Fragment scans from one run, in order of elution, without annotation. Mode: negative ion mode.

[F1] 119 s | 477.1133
mz_values = [59.0118, 74.0052, 77.0457, 78.9555, 96.9568, 121.0247, 122.9818, 138.9785, 149.0574, 158.0268, 169.0968, 171.0576, 192.0454, 196.0443, 250.0580, 256.1158, 281.2440, 283.2694, 284.2565, 287.1326, 289.0955, 309.2727, 377.0352, 462.2839, 462.3021]
intensity_values = [100, 398, 100, 100, 100, 100, 100, 199, 100, 199, 299, 199, 1000, 100, 100, 100, 199, 199, 199, 398, 100, 199, 100, 199, 199]

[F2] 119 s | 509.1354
mz_values = [114.0350, 114.0440, 119.9497, 149.0592, 152.9927, 158.0286, 169.0932, 170.9969, 174.0588, 179.0061, 192.0474, 193.0574, 250.0580, 255.1093, 256.2327, 281.0343, 281.2487, 284.2589, 287.1398, 291.0939, 311.0817, 355.0551, 355.0710]
intensity_values = [120, 120, 120, 360, 240, 120, 360, 120, 360, 120, 240, 120, 240, 240, 120, 120, 840, 240, 1000, 120, 120, 120, 240]

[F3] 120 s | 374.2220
mz_values = [102.9504]
intensity_values = [1000]

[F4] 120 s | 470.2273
mz_values = [61.9854, 74.0076, 192.0454, 192.0591, 267.1658, 271.0706, 307.2769, 351.2526, 375.0271]
intensity_values = [200, 800, 1000, 200, 200, 200, 200, 200, 200]

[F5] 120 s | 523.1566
mz_values = [152.9945, 169.0913, 192.0513, 281.0461, 295.2561, 298.2770, 327.2290, 351.2737, 353.0325, 375.0271, 470.2119]
intensity_values = [500, 500, 1000, 500, 500, 500, 500, 1000, 500, 500, 500]

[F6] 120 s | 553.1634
mz_values = [114.0350, 165.0287, 165.0539, 169.1005, 192.0474, 221.0194, 250.0424, 283.2387, 284.2399, 287.1398, 311.0793, 327.2315, 328.2388, 346.0786, 355.0710, 375.0298, 409.2238, 409.2580, 479.3110, 553.1691]
intensity_values = [200, 200, 200, 400, 200, 200, 200, 200, 200, 1000, 200, 400, 400, 400, 400, 200, 200, 200, 200, 400]

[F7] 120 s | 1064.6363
mz_values = [168.0569, 192.0415, 193.0613, 227.2016, 253.2030, 254.2102, 289.0908, 305.0223, 333.0833, 453.2679, 688.5208, 689.1440, 689.1772, 689.4244, 689.4871, 689.5388, 1064.6453]
intensity_values = [171, 512, 171, 171, 171, 171, 171, 171, 342, 171, 171, 171, 171, 171, 683, 1000, 683]

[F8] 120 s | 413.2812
mz_values = [59.0140, 61.9877, 74.0210, 74.0294, 115.0366, 168.0607, 238.2663, 250.2493, 278.2805, 295.2611, 307.2499, 307.2746, 307.3041, 333.2861, 335.3055, 339.2537, 339.2744, 351.2739, 353.0486, 353.0591, 354.0314, 367.2933, 375.0246, 376.0130, 379.2870, 385.2375]
intensity_values = [219, 219, 219, 219, 219, 109, 109, 109, 219, 109, 109, 547, 109, 219, 1000, 219, 109, 328, 328, 109, 109, 438, 219, 109, 328, 109]

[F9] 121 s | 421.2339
mz_values = [59.0151, 74.0052, 74.0258, 80.9646, 96.9569, 130.0572, 167.0094, 195.0501, 201.0097, 253.2032, 253.2211, 283.2602, 307.2697, 307.2894, 335.3003, 351.2529, 367.2879, 375.0219, 421.2323]
intensity_values = [667, 333, 667, 667, 333, 333, 1000, 333, 333, 667, 1000, 667, 667, 333, 667, 333, 333, 333, 333]

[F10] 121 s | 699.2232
mz_values = [152.9963, 158.0340, 169.0969, 174.0534, 179.0118, 192.0533, 250.0537, 253.2099, 254.2193, 255.2374, 279.2330, 280.2177, 280.2388, 281.2559, 287.1400, 291.0965, 351.2634, 365.1046, 365.1233, 365.1421, 366.1147, 417.2390, 435.2532, 443.2605, 460.2683, 462.2812]
intensity_values = [61, 61, 61, 61, 61, 355, 121, 420, 182, 303, 182, 61, 182, 1000, 424, 61, 61, 182, 61, 61, 61, 403, 182, 121, 61, 61]

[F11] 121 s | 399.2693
mz_values = [59.0118, 111.0567, 252.2694, 321.2907, 353.2968, 365.2737]
intensity_values = [500, 500, 500, 1000, 500, 500]

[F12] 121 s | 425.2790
mz_values = [111.0553, 158.0269, 169.0914, 287.1281, 321.2907, 347.2981, 381.1227]
intensity_values = [500, 500, 500, 1000, 1000, 500, 1000]

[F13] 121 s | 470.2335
mz_values = [74.0016, 169.0969, 171.0595, 174.0515, 192.0494, 216.0778, 351.2581, 351.2766, 425.2505, 425.3809]
intensity_values = [200, 400, 200, 200, 1000, 200, 200, 200, 200, 200]

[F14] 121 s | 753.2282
mz_values = [158.0234, 169.0969, 250.0537, 253.2054, 279.2212, 287.1471, 303.2312, 304.2353, 305.2311, 306.2508, 355.0791, 365.1126, 365.1287, 387.0820, 387.1014, 415.2208, 417.2275, 501.2005, 546.1230, 546.1461, 671.4505, 671.4869, 701.4975, 701.5533, 703.5049, 703.5608]
intensity_values = [333, 333, 333, 333, 333, 1000, 1000, 333, 333, 667, 667, 667, 333, 1000, 1000, 333, 667, 667, 1000, 333, 1000, 333, 333, 667, 667, 667]

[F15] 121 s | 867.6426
mz_values = [61.9877, 91.0571, 111.0242, 121.0325, 165.0594, 303.2239, 303.2484, 304.2402, 329.2454, 671.4541, 703.5496, 717.5315, 722.4782, 723.5021, 730.5225, 730.5605, 731.5331, 731.5559, 747.4860, 751.1863, 752.5078, 753.2249, 753.5374, 753.5527, 792.5632, 793.5525, 794.5701, 867.6420]
intensity_values = [108, 36, 36, 72, 72, 36, 36, 36, 72, 36, 36, 36, 36, 36, 36, 36, 144, 72, 36, 36, 36, 144, 108, 180, 72, 1000, 187, 72]

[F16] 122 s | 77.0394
mz_values = [59.9709]
intensity_values = [1000]

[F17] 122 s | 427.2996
mz_values = [61.9898, 74.0221, 111.0537, 121.0278, 169.0932, 281.2982, 292.2986, 349.3250, 350.3184, 381.3063, 381.3228, 393.3130]
intensity_values = [1000, 74, 74, 74, 74, 74, 74, 297, 74, 74, 74, 148]

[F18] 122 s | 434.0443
mz_values = [61.9876, 74.0016, 74.0100, 116.9129, 117.9071, 192.0435, 255.1183, 349.3224, 349.3329, 375.0271, 376.0346, 381.3118, 393.2991, 427.2926]
intensity_values = [667, 333, 333, 667, 333, 1000, 333, 667, 333, 667, 333, 667, 333, 333]

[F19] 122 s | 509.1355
mz_values = [114.0380, 119.9543, 149.0626, 152.9893, 152.9997, 157.0762, 169.0950, 174.0514, 177.0021, 245.0374, 250.0491, 255.1139, 281.2464, 283.2671, 287.1398, 287.1541, 311.0892, 353.0457, 355.0816, 375.0081]
intensity_values = [600, 200, 400, 200, 400, 200, 200, 200, 200, 200, 200, 400, 1000, 200, 1000, 400, 400, 200, 400, 200]

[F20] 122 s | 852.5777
mz_values = [59.0150, 61.9909, 77.0358, 92.9290, 119.9482, 121.0309, 253.2165, 255.2306, 327.2341, 329.2376, 391.2091, 409.2410, 464.3013, 645.4192, 645.4477, 645.4656, 716.5077, 717.5123, 717.5311, 770.5963, 778.5702, 778.6251, 779.5585, 779.5978, 792.5312, 793.5046, 802.5230, 852.5838]
intensity_values = [47, 94, 47, 94, 94, 404, 94, 47, 94, 47, 47, 94, 47, 47, 188, 94, 1000, 188, 47, 94, 810, 47, 47, 47, 47, 47, 47, 715]

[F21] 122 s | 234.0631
mz_values = [147.0315]
intensity_values = [1000]

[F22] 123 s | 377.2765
mz_values = [59.0129, 61.9876]
intensity_values = [1000, 1000]

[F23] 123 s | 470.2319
mz_values = [61.9876, 121.0263, 192.0474, 243.1691, 351.2448]
intensity_values = [1000, 333, 667, 333, 333]

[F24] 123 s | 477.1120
mz_values = [74.0052, 74.0125, 114.0425, 171.0539, 192.0513, 241.0767, 287.1350, 289.0956, 307.2720, 385.2401, 407.0296]
intensity_values = [266, 89, 89, 89, 1000, 89, 89, 178, 89, 89, 89]

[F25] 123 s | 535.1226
mz_values = [44.9937, 61.9854, 74.0064, 107.0524, 171.0613, 179.0381, 192.0416, 201.0176, 201.0315, 255.1116, 255.2238, 281.2487, 282.2582, 287.1350, 288.1288, 289.0932, 303.2238, 310.2719, 375.0434, 418.0773, 450.1025, 501.2034]
intensity_values = [333, 333, 333, 333, 333, 333, 1000, 667, 333, 333, 333, 333, 1000, 667, 333, 333, 333, 333, 667, 333, 333, 333]

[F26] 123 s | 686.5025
mz_values = [56.0534, 168.0424, 227.1995, 242.2213, 251.2059, 253.1941, 253.2187, 254.2147, 255.2373, 267.2324, 281.2369, 282.2464, 288.1240, 391.2119, 407.2224, 450.2635, 535.2786, 605.2997, 606.2888, 619.3187, 684.3829]
intensity_values = [121, 243, 121, 121, 121, 121, 1000, 243, 121, 364, 121, 121, 121, 121, 121, 121, 121, 121, 243, 121, 121]

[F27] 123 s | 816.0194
mz_values = [253.2165, 279.2375, 281.2487, 686.5129, 687.5589, 742.5343]
intensity_values = [91, 30, 59, 30, 47, 1000]

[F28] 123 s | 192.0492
mz_values = [71.9907, 74.0088, 117.0374, 134.0257, 177.0319]
intensity_values = [215, 1000, 40, 81, 40]

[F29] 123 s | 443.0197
mz_values = [138.0177, 192.0337, 192.0512, 253.1292, 276.2610, 307.2792, 314.0802, 333.2858, 339.2689, 375.0297, 377.2862, 396.9971, 397.0195, 398.0225, 399.2821, 399.2990]
intensity_values = [250, 250, 250, 250, 250, 250, 250, 750, 750, 250, 250, 250, 1000, 250, 250, 250]

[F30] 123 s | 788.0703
mz_values = [192.0512, 253.2119, 255.2350, 279.2374, 281.2415, 283.2386, 327.2263, 327.2543, 419.2415, 478.2932, 521.1307, 521.3681, 714.4965, 738.4999]
intensity_values = [264, 176, 88, 176, 176, 88, 176, 176, 88, 88, 88, 88, 1000, 88]

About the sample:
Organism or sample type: Homo sapiens
Acquired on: ABI Sciex 6600 TripleTOF
Material: Cultured cells
Genotype: circLARP2 knockout
Strain: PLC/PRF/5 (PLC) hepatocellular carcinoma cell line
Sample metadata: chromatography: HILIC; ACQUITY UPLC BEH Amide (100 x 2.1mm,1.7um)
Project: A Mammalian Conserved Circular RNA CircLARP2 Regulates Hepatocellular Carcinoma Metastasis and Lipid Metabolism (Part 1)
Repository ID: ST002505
